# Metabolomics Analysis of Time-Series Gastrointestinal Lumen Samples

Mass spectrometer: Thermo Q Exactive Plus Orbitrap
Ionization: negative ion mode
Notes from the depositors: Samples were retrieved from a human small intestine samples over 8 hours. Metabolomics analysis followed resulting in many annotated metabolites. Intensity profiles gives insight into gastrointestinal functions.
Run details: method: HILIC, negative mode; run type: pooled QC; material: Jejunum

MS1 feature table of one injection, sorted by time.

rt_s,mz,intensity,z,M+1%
249,255.027,8.4e4,-,-
249,96.958,1.1e5,-,-
249,297.152,9.3e4,-,-
250,238.082,6.5e5,1,11
250,274.059,1.5e5,-,-
250,116.927,3.7e5,-,-
250,99.007,1.9e5,-,-
250,116.919,1.3e5,-,-
251,144.922,6.9e5,-,-
251,112.984,4.9e5,-,-
251,169.049,1.3e5,1,11
252,132.866,3.6e5,-,-
252,303.017,1.5e5,1,13
252,92.926,1.4e5,-,-
253,61.987,4.5e5,-,-
254,116.927,3.7e5,-,-
254,116.919,1.4e5,-,-
254,132.866,3.5e5,-,-
255,255.113,1.8e5,1,22
255,144.922,6.0e5,-,-
255,94.923,9.5e4,-,-
256,132.866,3.4e5,-,-
257,116.927,3.7e5,-,-
257,191.055,1.2e5,-,-
257,116.919,1.4e5,-,-
258,132.866,3.6e5,-,-
258,112.984,5.2e5,-,-
259,87.007,1.2e5,-,-
259,101.023,1.2e5,-,-
259,96.958,1.1e5,-,-
259,129.018,1.6e5,-,-
259,85.028,1.3e5,-,-
261,113.023,4.2e5,1,7
261,116.927,3.8e5,-,-
261,131.033,3.5e5,1,6
261,175.040,1.9e5,-,-
261,92.926,9.5e4,-,-
261,61.987,6.1e5,-,-
261,149.044,5.9e5,1,6
261,71.012,3.5e5,1,4
261,65.013,2.4e5,-,-
261,84.008,1.4e5,-,-
261,213.016,9.3e4,-,-
261,85.028,1.3e5,-,-
261,115.019,1.1e5,-,-
262,181.049,1.5e5,-,-
262,139.002,1.0e5,1,6
262,75.007,9.4e4,-,-
263,144.922,5.4e5,-,-
263,132.866,4.1e5,-,-
263,99.007,8.0e4,-,-
265,84.007,1.4e5,-,-
265,197.044,1.1e5,-,-
265,197.030,1.0e5,-,-
265,142.049,8.7e4,-,-
265,183.999,1.2e5,-,-
265,112.984,4.5e5,-,-
266,243.076,1.8e5,-,-
266,140.985,1.2e5,-,-
266,255.821,1.1e5,-,-
266,257.818,1.0e5,-,-
266,197.807,2.0e5,-,-
267,131.033,1.1e5,-,-
267,65.013,2.4e5,-,-
267,210.087,1.1e5,1,13
268,75.007,9.1e4,-,-
268,224.067,1.3e5,-,-
269,199.804,9.7e4,-,-
269,112.984,4.1e5,-,-
269,195.810,1.6e5,-,-
269,132.866,4.9e5,-,-
269,144.922,4.7e5,-,-
269,134.863,3.3e5,-,-
269,113.023,1.1e5,-,-
269,84.007,1.1e5,-,-
270,65.013,2.2e5,-,-
270,391.111,5.0e5,1,15
270,381.985,1.8e5,1,18
270,258.047,1.6e5,-,-
270,136.862,1.5e5,-,-
270,171.051,8.6e4,-,-
271,196.054,6.7e5,-,-
271,115.019,3.2e5,-,-
271,80.915,2.8e5,-,-
271,644.365,1.6e5,1,35
271,196.048,1.3e5,-,-
271,484.282,1.3e5,1,29
271,171.945,1.2e5,-,-
271,175.023,9.3e4,-,-
271,305.050,8.4e4,-,-
271,112.984,4.0e5,-,-
271,178.814,3.0e5,-,-
271,176.816,2.1e5,-,-
271,213.783,1.5e5,-,-
271,180.811,1.3e5,-,-
271,75.007,1.1e5,-,-
271,215.780,1.0e5,-,-
271,287.040,1.0e5,1,14
271,211.785,8.6e4,-,-
272,241.757,1.4e5,-,-
